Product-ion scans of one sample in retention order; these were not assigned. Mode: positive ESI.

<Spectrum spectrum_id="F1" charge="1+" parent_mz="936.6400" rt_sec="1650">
<mz>282.978 528.371 639.331 654.577 675.532 676.534 693.414 694.381 695.343 732.430 733.420 749.509 750.447 751.393 752.110 788.486 789.490 806.622 807.478 845.555 863.516 901.603</mz>
<height>0.05 0.04 0.05 0.04 0.05 0.26 0.04 0.17 0.20 0.11 0.23 0.12 0.55 1.00 0.04 0.04 0.14 0.12 0.24 0.11 0.09 0.17</height>
</Spectrum>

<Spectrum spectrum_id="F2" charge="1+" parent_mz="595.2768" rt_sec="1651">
<mz>221.167 239.177 321.985 357.012 538.443 539.343 576.872 578.184 578.868</mz>
<height>0.01 0.34 0.26 0.01 0.01 0.02 0.03 1.00 0.03</height>
</Spectrum>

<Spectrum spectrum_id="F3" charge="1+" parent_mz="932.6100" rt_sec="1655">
<mz>259.158 287.019 564.232 597.387 672.551 747.506 785.543 803.417 841.615 859.499 872.675 875.904 876.644 888.730 896.419 897.614 898.290 903.747 914.729 915.686 926.952 932.618</mz>
<height>0.15 0.25 0.07 0.04 0.03 0.05 0.20 0.13 0.35 0.34 0.03 0.04 0.05 0.04 0.06 1.00 0.07 0.06 0.43 0.34 0.04 0.38</height>
</Spectrum>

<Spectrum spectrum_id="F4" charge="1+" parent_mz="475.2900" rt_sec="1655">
<mz>122.071 135.080 136.860 250.072 251.044 253.250 258.040 290.300 291.110 305.128 306.132 307.108 361.189 362.193 363.196 390.260 401.217 411.260 418.252 419.227 419.268 475.288</mz>
<height>0.02 0.02 0.01 0.02 0.13 0.01 0.01 0.02 0.03 0.05 0.14 0.47 0.09 0.71 1.00 0.02 0.01 0.02 0.03 0.34 0.13 0.03</height>
</Spectrum>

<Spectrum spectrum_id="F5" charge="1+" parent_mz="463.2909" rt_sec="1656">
<mz>184.072 197.019 327.226 363.203 409.303 427.314 433.281 445.280 463.290</mz>
<height>0.01 0.01 0.02 0.25 0.01 0.26 0.03 0.01 1.00</height>
</Spectrum>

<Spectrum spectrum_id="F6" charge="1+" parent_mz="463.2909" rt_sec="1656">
<mz>184.029 196.957 268.186 327.166 351.204 363.189 363.915 381.276 389.297 393.320 407.254 409.387 417.369 425.336 427.315 428.318 433.287 435.342 444.716 445.351 446.229</mz>
<height>0.03 0.06 0.01 0.01 0.01 0.74 0.01 0.02 0.01 0.01 0.13 0.01 0.01 0.02 1.00 0.03 0.10 0.02 0.01 0.22 0.03</height>
</Spectrum>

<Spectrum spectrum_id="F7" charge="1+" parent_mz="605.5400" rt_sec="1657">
<mz>135.128 137.024 149.069 163.070 247.170 249.252 264.175 265.189 266.158 267.199 319.213 320.315 321.226 341.345 342.261 343.330 363.267 530.521 531.500 549.390 587.392 588.415</mz>
<height>0.11 0.07 0.08 0.07 0.24 0.10 0.12 1.00 0.21 0.45 0.09 0.11 0.28 0.21 0.32 0.21 0.10 0.07 0.25 0.16 0.31 0.11</height>
</Spectrum>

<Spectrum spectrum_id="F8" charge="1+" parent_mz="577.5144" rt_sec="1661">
<mz>121.033 123.130 135.046 137.046 149.071 151.097 165.103 219.159 221.164 237.172 239.177 247.196 265.227 267.227 313.255 321.249 341.275 503.479 521.336 559.480 560.432 577.523</mz>
<height>0.01 0.02 0.02 0.02 0.02 0.02 0.02 0.01 0.01 0.05 0.14 0.06 0.26 0.02 0.01 0.08 0.03 0.06 0.04 0.02 0.01 1.00</height>
</Spectrum>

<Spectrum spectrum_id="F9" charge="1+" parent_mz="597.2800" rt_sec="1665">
<mz>239.184 240.206 241.201 313.237 322.032 323.065 324.009 541.448 550.275 551.504 579.564 580.292 581.263</mz>
<height>0.22 0.06 0.07 0.02 0.05 0.05 0.14 0.07 0.01 0.04 0.20 1.00 0.01</height>
</Spectrum>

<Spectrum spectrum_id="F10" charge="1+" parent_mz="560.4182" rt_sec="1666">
<mz>235.070 237.152 239.171 250.199 251.167 301.142 397.299 417.270 419.335 426.360 447.409 473.326 500.492 504.353 514.517 516.471 518.237 522.417 524.412 525.374 542.466 543.449</mz>
<height>0.05 0.04 0.04 0.06 0.10 0.04 0.05 0.11 0.05 0.06 0.05 0.07 0.32 0.73 0.08 0.06 0.05 0.07 0.07 0.11 1.00 0.69</height>
</Spectrum>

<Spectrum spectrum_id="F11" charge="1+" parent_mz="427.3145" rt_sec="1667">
<mz>297.192 315.290 327.206 328.232 345.243 353.197 371.197 381.384 397.293 408.671 409.306 410.273 427.318</mz>
<height>0.01 0.01 0.57 0.02 0.03 0.01 0.07 0.01 0.09 0.01 0.12 0.02 1.00</height>
</Spectrum>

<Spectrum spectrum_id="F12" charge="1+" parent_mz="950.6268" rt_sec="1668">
<mz>527.313 543.327 597.255 599.427 635.358 653.264 690.671 691.440 709.321 710.358 747.418 765.359 766.441 803.552 821.361 859.633 877.642 932.784</mz>
<height>0.01 0.03 0.03 0.02 0.01 0.22 0.02 0.05 0.76 0.01 0.14 1.00 0.01 0.08 0.16 0.04 0.02 0.01</height>
</Spectrum>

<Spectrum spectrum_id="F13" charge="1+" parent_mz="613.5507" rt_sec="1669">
<mz>157.024 171.039 185.066 187.080 199.086 201.109 203.109 213.031 253.136 269.156 271.185 287.169 291.300 309.234 327.257 343.216 345.241 381.288 449.341 557.272 595.410 596.344</mz>
<height>0.07 0.11 0.06 0.05 0.08 0.08 0.35 0.06 0.11 1.00 0.15 0.21 0.07 0.27 0.60 0.09 0.05 0.15 0.05 0.45 0.24 0.07</height>
</Spectrum>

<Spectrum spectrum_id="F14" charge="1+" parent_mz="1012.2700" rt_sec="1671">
<mz>251.260 339.919 341.146 341.980 609.174 610.290 620.393 636.224 637.259 638.261 639.424 654.173 655.313 656.198 991.850 993.790 995.162</mz>
<height>0.01 0.06 0.02 0.05 0.01 0.02 0.01 0.56 0.36 1.00 0.01 0.09 0.04 0.14 0.02 0.01 0.13</height>
</Spectrum>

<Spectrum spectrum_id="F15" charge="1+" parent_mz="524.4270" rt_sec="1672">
<mz>184.066 270.280 271.272 281.179 288.286 398.355 468.403 469.233 506.468 507.439</mz>
<height>0.01 1.00 0.08 0.03 0.01 0.02 0.01 0.02 0.26 0.12</height>
</Spectrum>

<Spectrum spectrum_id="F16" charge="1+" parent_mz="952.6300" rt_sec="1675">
<mz>584.507 598.373 653.315 654.295 655.302 692.514 693.356 709.469 710.393 711.341 748.444 749.448 765.516 766.448 767.410 768.059 804.507 805.589 822.556 823.498 861.623 934.704</mz>
<height>0.03 0.04 0.06 0.11 0.17 0.13 0.06 0.12 0.53 0.70 0.11 0.16 0.11 0.57 1.00 0.05 0.05 0.07 0.08 0.17 0.09 0.06</height>
</Spectrum>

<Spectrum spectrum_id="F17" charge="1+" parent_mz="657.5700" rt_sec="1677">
<mz>145.056 159.062 171.072 201.122 203.138 204.132 215.130 267.241 268.251 297.241 298.241 315.269 316.254 341.309 342.309 343.303 354.293 371.302 372.305 373.304 582.566 657.568</mz>
<height>0.14 0.11 0.11 0.18 0.27 0.19 0.16 0.16 0.14 0.15 0.17 0.14 0.14 0.48 0.53 0.12 0.11 0.55 0.85 0.17 0.15 1.00</height>
</Spectrum>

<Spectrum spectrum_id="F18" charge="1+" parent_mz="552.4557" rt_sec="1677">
<mz>104.106 109.100 133.085 184.072 195.137 225.110 270.241 270.277 281.173 298.308 316.319 324.215 342.225 534.448 552.458</mz>
<height>0.01 0.01 0.02 0.01 0.04 0.01 0.01 0.02 0.02 0.17 0.01 0.02 0.07 0.12 1.00</height>
</Spectrum>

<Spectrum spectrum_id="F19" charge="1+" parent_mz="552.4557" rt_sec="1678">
<mz>195.095 270.219 281.094 288.242 298.278 316.288 324.260 342.197 496.278 516.402 534.464 535.440 536.063 552.461</mz>
<height>0.01 0.04 0.02 0.01 0.30 0.01 0.01 0.05 0.02 0.01 0.37 0.39 0.02 1.00</height>
</Spectrum>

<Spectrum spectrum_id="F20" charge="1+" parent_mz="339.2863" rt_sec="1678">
<mz>93.069 95.085 97.101 107.085 109.100 111.080 111.116 121.100 123.116 135.116 149.131 161.095 163.147 175.111 233.151 247.240 265.250 282.159 283.166 323.198 324.202 339.290</mz>
<height>0.04 0.19 0.15 0.06 0.13 0.03 0.07 0.17 0.06 0.15 0.09 0.04 0.04 0.04 0.04 0.05 0.06 0.05 0.11 0.05 0.05 1.00</height>
</Spectrum>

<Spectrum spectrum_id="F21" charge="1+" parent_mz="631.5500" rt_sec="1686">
<mz>205.122 265.233 267.236 268.276 271.226 272.224 273.223 289.205 290.235 293.285 341.309 342.310 343.316 345.283 346.296 347.286 349.309 396.353 557.568 575.421 613.520 614.320</mz>
<height>0.02 0.06 0.02 0.02 0.06 0.07 0.03 0.02 0.03 0.08 0.68 1.00 0.40 0.07 0.11 0.03 0.04 0.02 0.04 0.03 0.06 0.07</height>
</Spectrum>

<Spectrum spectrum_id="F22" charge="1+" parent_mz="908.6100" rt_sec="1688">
<mz>283.068 286.731 487.259 569.324 592.661 626.499 628.678 648.499 649.574 650.551 653.794 683.608 712.699 723.527 767.733 817.533 872.456 873.776 878.753 879.591 890.608 891.657</mz>
<height>0.24 0.06 0.08 0.06 0.07 0.08 0.11 1.00 0.09 0.34 0.09 0.09 0.18 0.09 0.06 0.06 0.09 0.12 0.08 0.53 0.97 0.19</height>
</Spectrum>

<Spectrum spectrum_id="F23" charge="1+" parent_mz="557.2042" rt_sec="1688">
<mz>95.085 109.100 115.074 239.081 270.277 271.278 295.144 297.166 298.307 316.318 340.000 347.172 363.173 389.184 404.941 427.232 445.246 475.250 485.390 501.308 519.523 521.364</mz>
<height>0.05 0.03 0.02 0.08 0.17 0.06 0.26 0.07 0.08 0.04 0.04 0.04 0.03 0.14 0.02 0.04 1.00 0.02 0.03 0.55 0.02 0.02</height>
</Spectrum>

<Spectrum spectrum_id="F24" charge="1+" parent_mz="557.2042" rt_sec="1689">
<mz>183.115 270.284 271.251 295.175 297.150 298.317 339.969 445.240 475.311 483.412 487.391 500.493 501.324 519.457 521.360 529.356 538.557 539.613 540.236 548.954</mz>
<height>0.05 0.03 0.01 0.03 0.04 0.04 0.04 0.06 0.02 0.02 0.01 0.03 1.00 0.02 0.06 0.01 0.04 0.19 0.34 0.02</height>
</Spectrum>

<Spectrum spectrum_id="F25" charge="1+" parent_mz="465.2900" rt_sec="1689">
<mz>226.251 327.225 363.201 364.206 365.200 409.309 427.314 428.319 429.320 435.277 447.279 465.288</mz>
<height>0.01 0.01 0.01 0.02 0.22 0.01 0.14 0.01 0.02 0.02 0.01 1.00</height>
</Spectrum>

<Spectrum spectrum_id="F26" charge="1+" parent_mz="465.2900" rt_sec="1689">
<mz>210.110 226.171 227.162 256.298 327.206 339.273 353.266 363.201 364.189 365.172 366.172 381.321 395.181 409.254 427.295 428.321 429.310 434.316 435.288 446.426 447.315 448.301</mz>
<height>0.03 0.05 0.02 0.02 0.01 0.02 0.02 0.05 0.14 1.00 0.02 0.02 0.03 0.16 0.70 0.12 0.13 0.02 0.11 0.06 0.37 0.04</height>
</Spectrum>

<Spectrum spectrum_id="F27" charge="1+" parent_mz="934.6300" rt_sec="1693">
<mz>286.931 527.324 583.467 637.314 639.610 674.513 675.497 693.317 694.359 731.448 749.396 750.431 787.515 804.879 805.597 843.579 861.507 888.665 899.647 916.711 917.682</mz>
<height>0.01 0.07 0.04 0.05 0.02 0.05 0.04 0.25 0.01 0.19 1.00 0.01 0.12 0.04 0.22 0.06 0.05 0.01 0.13 0.03 0.02</height>
</Spectrum>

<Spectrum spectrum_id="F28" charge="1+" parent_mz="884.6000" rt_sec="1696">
<mz>184.005 282.992 508.369 510.142 546.234 605.596 624.565 625.662 627.649 628.518 655.727 671.385 699.551 743.676 769.508 783.594 824.586 848.616 849.604 856.681 866.558 867.239</mz>
<height>0.10 0.11 0.15 0.13 0.04 0.09 0.20 0.05 0.05 0.11 0.04 0.08 0.07 0.06 0.07 0.05 0.11 0.09 0.05 0.06 1.00 0.13</height>
</Spectrum>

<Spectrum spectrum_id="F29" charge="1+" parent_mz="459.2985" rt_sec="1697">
<mz>147.115 149.094 171.137 172.141 187.094 199.167 235.050 253.096 270.277 291.076 291.112 298.309 299.311 305.090 309.159 339.285 347.171 361.153 402.222 403.202 417.216 459.299</mz>
<height>0.02 0.03 0.06 0.02 0.02 0.02 0.27 0.02 0.03 0.29 0.94 0.06 0.02 0.04 0.02 0.02 1.00 0.38 0.02 0.82 0.08 0.83</height>
</Spectrum>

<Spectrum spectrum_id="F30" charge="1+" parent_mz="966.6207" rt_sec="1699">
<mz>543.461 559.290 595.272 605.685 613.218 651.366 669.272 707.354 725.260 725.970 763.439 781.354 819.566 832.754 833.953 837.282 875.499 893.674 906.526 931.568 948.600 949.647</mz>
<height>0.02 0.02 0.02 0.09 0.12 0.04 0.49 0.07 1.00 0.03 0.22 0.85 0.14 0.03 0.03 0.13 0.04 0.04 0.03 0.04 0.17 0.04</height>
</Spectrum>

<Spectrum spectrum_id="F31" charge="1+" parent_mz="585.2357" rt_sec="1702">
<mz>211.119 297.097 298.241 339.972 528.365 529.326 566.516 568.146 568.984</mz>
<height>0.22 0.02 0.02 0.14 0.01 0.02 0.02 1.00 0.01</height>
</Spectrum>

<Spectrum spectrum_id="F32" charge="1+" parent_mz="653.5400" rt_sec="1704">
<mz>145.015 157.016 159.053 171.053 173.059 183.056 185.042 199.072 201.073 213.098 267.166 295.178 313.186 341.261 342.237 367.284 369.240 579.501 597.334 635.511 636.502 653.542</mz>
<height>0.10 0.09 0.12 0.14 0.11 0.09 0.13 0.11 0.13 0.14 0.16 0.13 0.12 0.76 0.18 0.30 0.50 0.10 0.45 0.23 0.11 1.00</height>
</Spectrum>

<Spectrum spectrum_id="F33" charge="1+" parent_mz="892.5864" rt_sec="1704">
<mz>184.072 198.072 219.102 259.167 267.121 323.182 335.144 427.134 483.197 497.088 501.312 520.308 536.301 577.238 633.304 689.359 704.098 840.279 847.942</mz>
<height>1.00 0.05 0.07 0.16 0.50 0.21 0.06 0.09 0.09 0.05 0.06 0.05 0.05 0.20 0.08 0.08 0.05 0.05 0.06</height>
</Spectrum>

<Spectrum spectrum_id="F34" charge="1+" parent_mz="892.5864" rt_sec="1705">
<mz>323.146 483.205 501.170 539.297 557.249 595.283 633.135 651.271 689.389 707.337 745.422 746.137 761.775 762.792 763.455 801.500 819.463 832.739 857.589 863.566 874.612 875.561</mz>
<height>0.04 0.11 0.32 0.10 0.37 0.04 0.09 0.31 0.25 0.87 0.56 0.03 0.02 0.13 1.00 0.33 0.66 0.02 0.16 0.02 0.12 0.09</height>
</Spectrum>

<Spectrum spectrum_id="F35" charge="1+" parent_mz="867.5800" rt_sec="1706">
<mz>184.023 517.432 585.624 605.591 607.586 627.568 654.597 655.593 656.577 682.624 689.501 728.534 729.476 769.613 807.555 808.526 809.616 811.411 831.656 833.740 849.626 850.581</mz>
<height>0.07 0.04 0.05 0.05 0.09 0.11 0.08 0.09 0.48 0.25 0.06 0.06 0.17 0.29 0.04 0.05 0.06 0.04 0.11 0.08 1.00 0.17</height>
</Spectrum>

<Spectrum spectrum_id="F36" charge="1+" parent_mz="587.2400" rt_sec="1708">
<mz>211.140 212.239 213.145 340.055 340.982 341.977 531.265 568.093 569.505 570.200</mz>
<height>0.16 0.05 0.04 0.02 0.03 0.09 0.02 0.01 0.17 1.00</height>
</Spectrum>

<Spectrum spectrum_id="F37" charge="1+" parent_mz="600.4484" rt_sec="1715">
<mz>203.120 204.203 263.104 269.200 270.220 311.287 313.244 314.264 316.196 343.279 344.295 367.391 453.378 488.339 499.365 540.457 543.332 544.375 564.539 581.514 582.405 583.418</mz>
<height>0.04 0.02 0.05 0.07 0.09 0.02 1.00 0.82 0.03 0.03 0.04 0.02 0.02 0.03 0.03 0.03 0.15 0.72 0.02 0.03 0.25 0.26</height>
</Spectrum>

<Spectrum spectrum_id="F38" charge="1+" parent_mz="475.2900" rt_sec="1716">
<mz>95.085 119.085 135.079 155.010 213.065 251.044 269.131 270.277 271.280 291.112 307.107 339.282 347.174 362.199 363.168 385.228 403.203 404.204 419.230 459.262 460.266 475.286</mz>
<height>0.01 0.01 0.01 0.01 0.02 0.09 0.01 0.29 0.06 0.10 0.58 0.01 0.17 0.02 1.00 0.04 0.03 0.11 0.40 0.01 0.27 0.04</height>
</Spectrum>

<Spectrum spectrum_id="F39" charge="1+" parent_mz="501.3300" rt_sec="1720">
<mz>123.934 151.072 191.141 199.050 255.111 270.282 332.146 333.148 365.200 371.174 387.205 388.208 389.212 401.177 427.237 427.316 444.271 445.275 463.292 465.290 471.375 472.383</mz>
<height>0.02 0.02 0.86 0.08 0.07 0.02 0.07 0.07 0.02 0.11 0.04 0.25 0.48 0.22 0.14 0.04 0.27 1.00 0.12 0.09 0.09 0.04</height>
</Spectrum>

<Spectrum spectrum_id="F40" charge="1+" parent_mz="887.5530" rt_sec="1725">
<mz>264.957 269.195 282.967 341.337 343.239 510.495 511.495 603.245 605.552 621.281 623.333 627.546 628.257 645.568 869.581</mz>
<height>0.02 0.01 0.86 0.03 0.02 0.01 0.01 0.03 0.38 0.01 0.01 1.00 0.05 0.06 0.04</height>
</Spectrum>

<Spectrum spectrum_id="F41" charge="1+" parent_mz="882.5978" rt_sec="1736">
<mz>184.016 282.979 544.512 572.402 600.610 621.611 622.566 623.656 627.642 632.505 683.627 697.696 701.660 724.147 795.654 796.533 822.690 836.796 846.788 847.590 864.617 865.540</mz>
<height>0.08 0.24 0.10 0.10 0.14 0.10 0.82 0.14 0.22 0.07 0.17 0.09 0.08 0.15 0.28 0.07 0.12 0.09 0.07 0.10 1.00 0.28</height>
</Spectrum>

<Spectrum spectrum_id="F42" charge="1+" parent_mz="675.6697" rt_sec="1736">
<mz>124.999 184.072 185.075 185.228 186.075 218.944 223.284 447.400 464.384 498.822 499.906</mz>
<height>0.05 1.00 0.23 0.06 0.10 0.05 0.05 0.04 0.05 0.05 0.05</height>
</Spectrum>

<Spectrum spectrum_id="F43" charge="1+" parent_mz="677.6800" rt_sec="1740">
<mz>184.008 185.001 303.237 304.349 321.266 322.292 323.298 338.314 339.320 340.267 538.223 552.221 566.190 580.228 594.324 603.394 617.503 621.373 622.363 659.517 660.437 661.449</mz>
<height>0.16 0.03 0.03 0.02 0.08 0.04 0.02 0.52 1.00 0.61 0.02 0.02 0.02 0.02 0.02 0.04 0.11 0.13 0.03 0.08 0.15 0.02</height>
</Spectrum>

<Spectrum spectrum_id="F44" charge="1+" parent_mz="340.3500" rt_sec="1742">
<mz>97.134 111.105 164.126 171.119 184.144 185.147 198.165 199.156 212.172 213.177 227.193 240.209 241.210 255.240 269.257 283.247 303.307 304.290 305.301 321.325 322.299 323.266</mz>
<height>0.02 0.01 0.01 0.01 0.01 0.02 0.02 0.02 0.02 0.02 0.03 0.02 0.03 0.04 0.03 0.04 0.02 0.54 0.04 0.03 1.00 0.08</height>
</Spectrum>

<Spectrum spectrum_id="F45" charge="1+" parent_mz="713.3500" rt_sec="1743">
<mz>303.246 337.264 577.658 578.465 579.466 650.407 657.302 677.463 678.445 683.459 695.350 696.314 697.262</mz>
<height>0.01 0.02 0.03 0.07 0.17 0.03 0.04 0.01 0.03 0.03 0.10 1.00 0.02</height>
</Spectrum>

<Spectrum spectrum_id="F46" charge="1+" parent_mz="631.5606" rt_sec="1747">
<mz>175.090 177.076 189.144 191.124 249.155 265.179 267.192 273.204 291.191 293.238 329.238 341.266 342.268 343.272 345.230 346.239 347.249 557.530 575.507 613.416 614.456 631.565</mz>
<height>0.03 0.03 0.03 0.03 0.03 0.04 0.10 0.09 0.18 0.05 0.03 0.25 0.11 0.05 0.03 0.04 0.31 0.09 0.05 0.06 0.05 1.00</height>
</Spectrum>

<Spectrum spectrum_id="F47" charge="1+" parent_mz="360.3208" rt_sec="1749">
<mz>91.053 107.053 119.084 123.862 182.066 183.142 223.824 268.298 274.839 298.307 304.283 306.756 341.358 360.320</mz>
<height>0.02 0.01 0.01 0.01 0.01 0.01 0.01 0.03 0.01 0.02 0.03 0.01 0.02 1.00</height>
</Spectrum>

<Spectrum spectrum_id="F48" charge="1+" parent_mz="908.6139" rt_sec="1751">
<mz>227.129 255.245 283.040 372.053 570.102 628.642 647.611 648.554 649.469 650.536 688.136 712.809 761.495 779.587 817.614 834.563 835.656 852.529 873.350 879.742 890.578 891.557</mz>
<height>0.19 0.11 0.26 0.07 0.12 0.09 0.16 1.00 0.09 0.25 0.07 0.08 0.09 0.12 0.08 0.09 0.08 0.12 0.16 0.12 0.58 0.43</height>
</Spectrum>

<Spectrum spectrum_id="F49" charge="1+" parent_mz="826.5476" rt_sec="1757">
<mz>91.054 93.069 95.085 97.101 102.054 105.069 109.100 119.085 121.100 123.116 124.998 131.085 133.100 155.009 184.072 185.075 203.178 269.224 341.302 388.280 395.313 627.530</mz>
<height>0.02 0.01 0.04 0.02 0.06 0.01 0.02 0.03 0.02 0.02 0.02 0.01 0.02 0.01 1.00 0.03 0.04 0.02 0.25 0.01 0.01 0.14</height>
</Spectrum>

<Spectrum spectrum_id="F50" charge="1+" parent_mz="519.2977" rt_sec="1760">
<mz>245.034 301.096 351.110 357.158 388.206 407.174 463.236 519.303</mz>
<height>0.20 0.99 0.01 0.13 0.02 0.77 1.00 0.02</height>
</Spectrum>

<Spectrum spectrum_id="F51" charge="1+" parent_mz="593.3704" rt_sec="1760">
<mz>184.068 235.273 253.217 265.292 266.302 267.257 298.250 299.351 341.383 362.339 459.421 481.139 519.219 536.549 537.328 538.251 547.458 557.591 574.557 575.477 576.433 585.017</mz>
<height>0.06 0.06 0.05 0.09 0.06 0.05 0.20 0.11 0.06 0.05 0.10 0.11 0.17 0.13 1.00 0.07 0.31 0.10 0.14 0.76 0.23 0.41</height>
</Spectrum>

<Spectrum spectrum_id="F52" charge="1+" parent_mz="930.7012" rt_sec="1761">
<mz>286.902 299.016 299.997 341.308 578.574 586.475 592.599 611.529 656.489 670.567 815.024 835.203 870.746 874.454 884.445 893.821 894.639 895.690 900.809 912.703 913.736 921.685</mz>
<height>0.36 0.29 0.13 0.12 0.24 0.20 0.14 0.14 0.20 0.32 0.12 0.13 0.21 0.18 0.13 0.18 0.20 0.21 0.12 1.00 0.16 0.14</height>
</Spectrum>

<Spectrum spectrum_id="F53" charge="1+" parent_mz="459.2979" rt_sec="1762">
<mz>120.964 124.163 135.114 171.136 191.175 235.050 238.762 265.189 278.224 291.076 291.112 296.790 298.309 310.763 339.286 343.888 346.163 347.172 402.225 403.195 403.231 459.292</mz>
<height>0.02 0.01 0.02 0.03 0.02 0.03 0.01 0.01 0.01 0.05 0.25 0.02 0.03 0.02 0.04 0.02 0.06 0.53 0.19 0.26 0.63 1.00</height>
</Spectrum>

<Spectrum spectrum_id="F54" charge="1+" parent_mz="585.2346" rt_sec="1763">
<mz>211.145 297.268 298.306 339.979 529.359 567.035 568.178</mz>
<height>0.22 0.02 0.01 0.15 0.04 0.06 1.00</height>
</Spectrum>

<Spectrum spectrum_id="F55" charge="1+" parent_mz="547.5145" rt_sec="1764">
<mz>209.226 210.188 227.193 505.352 512.518 513.585 529.555 530.555</mz>
<height>0.02 1.00 0.30 0.02 0.04 0.02 0.04 0.80</height>
</Spectrum>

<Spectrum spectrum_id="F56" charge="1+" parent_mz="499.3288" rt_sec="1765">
<mz>270.277 331.143 387.205 443.267 499.329</mz>
<height>0.01 0.05 0.46 1.00 0.87</height>
</Spectrum>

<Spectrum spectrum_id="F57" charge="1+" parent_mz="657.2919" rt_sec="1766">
<mz>341.288 342.270 369.406 370.342 371.289 372.355 373.274 600.424 601.454 621.328 622.271 623.276 638.683 640.226 641.770</mz>
<height>0.02 0.02 0.02 0.03 0.02 0.02 0.03 0.01 0.01 0.03 1.00 0.01 0.02 0.79 0.01</height>
</Spectrum>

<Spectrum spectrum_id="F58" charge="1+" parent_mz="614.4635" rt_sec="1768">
<mz>269.226 270.243 275.100 288.188 298.310 327.262 328.329 357.139 358.189 415.259 481.339 493.471 513.346 527.372 558.341 559.431 576.480 579.412 584.491 596.371 597.379 606.217</mz>
<height>0.09 0.04 0.13 0.05 0.04 0.33 0.20 0.05 0.04 0.05 0.27 0.04 0.08 0.06 0.24 0.04 0.04 0.11 0.06 0.43 1.00 0.04</height>
</Spectrum>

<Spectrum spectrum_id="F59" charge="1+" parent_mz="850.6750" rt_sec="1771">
<mz>184.008 222.071 341.285 457.377 513.350 514.436 550.746 551.578 577.544 579.635 605.617 637.659 639.642 651.558 665.581 749.658 752.723 763.558 814.669 816.632 832.582 833.531</mz>
<height>0.05 0.01 0.01 0.07 1.00 0.02 0.01 0.04 0.07 0.02 0.01 0.02 0.02 0.60 0.12 0.03 0.02 0.03 0.01 0.02 0.32 0.07</height>
</Spectrum>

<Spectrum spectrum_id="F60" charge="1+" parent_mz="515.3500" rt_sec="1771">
<mz>270.278 333.236 347.139 363.248 401.219 402.224 403.192 403.231 415.315 433.326 457.287 458.287 459.290</mz>
<height>0.01 0.01 0.04 0.02 0.02 0.12 0.09 0.18 0.03 0.02 0.02 0.27 1.00</height>
</Spectrum>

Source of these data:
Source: Homo sapiens
Instrument: LTQ Orbitrap Velos
Preparation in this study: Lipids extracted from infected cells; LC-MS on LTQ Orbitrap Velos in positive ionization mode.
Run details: strain: 2B4; method: lipidomics, positive ionization, LTQ Orbitrap Velos; treatment: icSARS-CoV delta ORF6 mutant infection; material: cells; dose: MOI 5; time: 24 h post-infection
Title: Lipidomics charactarization of SARS infected 2B4 cells positive ionization
Keywords: proteomics
